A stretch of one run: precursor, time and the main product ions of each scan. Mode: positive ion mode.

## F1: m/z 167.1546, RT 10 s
56.965=1 84.960=100 85.963=1 102.970=14 120.981=4 125.987=6 128.020=3 143.997=6 146.030=2 167.155=15

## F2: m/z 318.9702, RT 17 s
80.948=100 82.945=50 134.019=4 135.003=33 138.907=16 140.904=7 191.041=7 200.860=3 203.053=89 204.056=5

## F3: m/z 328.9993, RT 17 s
80.948=100 82.945=58 96.922=64 98.919=10 104.993=9 135.003=99 162.951=13 203.053=83 214.007=14 271.965=9

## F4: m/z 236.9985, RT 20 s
62.982=10 80.948=5 103.013=23 131.008=5 132.988=100 147.003=11 156.988=5 176.066=20 177.070=4 236.999=30

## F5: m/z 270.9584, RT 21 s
80.948=38 82.945=13 90.977=4 96.922=4 104.993=15 135.003=100 136.007=4 176.066=6 213.000=5 234.982=8

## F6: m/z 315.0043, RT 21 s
80.948=100 82.945=34 135.003=32 136.049=9 143.032=13 154.969=6 191.041=5 196.095=14 198.863=7 236.126=6

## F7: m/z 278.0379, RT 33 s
67.077=6 80.948=33 104.053=12 120.081=8 133.032=12 149.024=14 150.059=22 150.951=6 210.051=100 211.054=7

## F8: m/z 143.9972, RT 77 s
56.965=2 72.081=4 84.960=100 98.060=1 100.112=22 102.970=13 114.115=12 120.981=4 121.966=5 125.987=2

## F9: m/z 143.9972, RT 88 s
72.081=4 84.960=100 98.060=2 100.112=21 102.970=14 114.115=11 120.981=3 121.966=5 125.987=2 143.997=2

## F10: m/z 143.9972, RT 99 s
56.965=2 72.081=3 84.960=100 100.112=17 102.970=14 114.116=11 120.981=4 121.966=4 125.987=2 143.997=2

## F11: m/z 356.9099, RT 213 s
75.885=4 75.891=4 90.977=100 98.995=4 144.105=4 162.204=4 220.935=70 288.923=28

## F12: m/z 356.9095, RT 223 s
80.948=4 90.977=100 99.063=3 147.168=3 220.935=62 288.922=28 306.979=4 341.981=4

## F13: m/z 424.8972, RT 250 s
50.903=4 62.051=4 80.948=5 90.977=100 130.137=4 220.935=54 288.922=30 392.313=5

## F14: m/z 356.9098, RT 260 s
80.948=5 90.977=100 91.891=3 212.139=4 220.935=66 251.143=4 288.922=28 303.000=3 324.378=3 325.376=3

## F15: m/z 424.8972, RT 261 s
80.948=8 89.060=5 90.977=100 91.892=5 123.042=4 193.238=5 220.935=65 250.970=4 283.063=5 288.923=37

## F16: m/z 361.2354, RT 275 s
80.948=8 81.070=4 90.977=100 91.892=8 97.065=4 99.044=6 139.037=7 158.964=41 226.952=21 361.236=22

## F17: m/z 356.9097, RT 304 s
80.948=7 81.073=2 90.977=100 109.101=2 114.893=3 117.839=2 220.935=62 288.922=24 328.261=2

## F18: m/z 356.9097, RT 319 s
80.948=9 81.070=2 90.977=100 156.079=3 186.774=2 220.935=76 288.922=27 296.296=3 296.314=3 310.272=3

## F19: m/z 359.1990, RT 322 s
88.022=8 90.977=24 91.892=10 116.053=35 173.056=8 193.893=8 222.937=8 224.019=7 275.280=8 359.199=100

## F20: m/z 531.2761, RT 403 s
64.978=9 90.977=30 119.086=100 120.089=14 133.065=21 158.964=13 200.953=7 226.952=9 272.018=8 438.167=6

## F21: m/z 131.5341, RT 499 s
62.930=15 87.004=18 88.004=100 89.002=45 97.010=46 98.007=16 113.964=9 115.964=26 117.960=11 121.966=16

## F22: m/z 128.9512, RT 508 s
60.045=4 77.999=15 84.081=5 86.007=7 87.004=100 87.055=6 88.953=23 96.009=8 106.964=4 113.964=54

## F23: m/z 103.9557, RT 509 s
56.965=4 56.974=3 58.066=100 59.069=6 60.056=7 60.958=12 62.930=77 64.928=5 74.900=4

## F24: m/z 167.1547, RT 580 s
56.965=1 84.960=100 85.963=1 102.970=14 120.981=4 125.987=6 128.020=2 143.997=6 146.030=2 167.155=11

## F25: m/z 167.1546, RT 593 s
84.960=100 85.963=1 102.970=14 120.981=4 125.987=5 128.020=3 143.997=6 146.030=2 167.155=10

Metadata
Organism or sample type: Homo sapiens
MS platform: Q Exactive
Material: serum
Study: U19 T1000 Serum Untargeted Metabolomics
Repository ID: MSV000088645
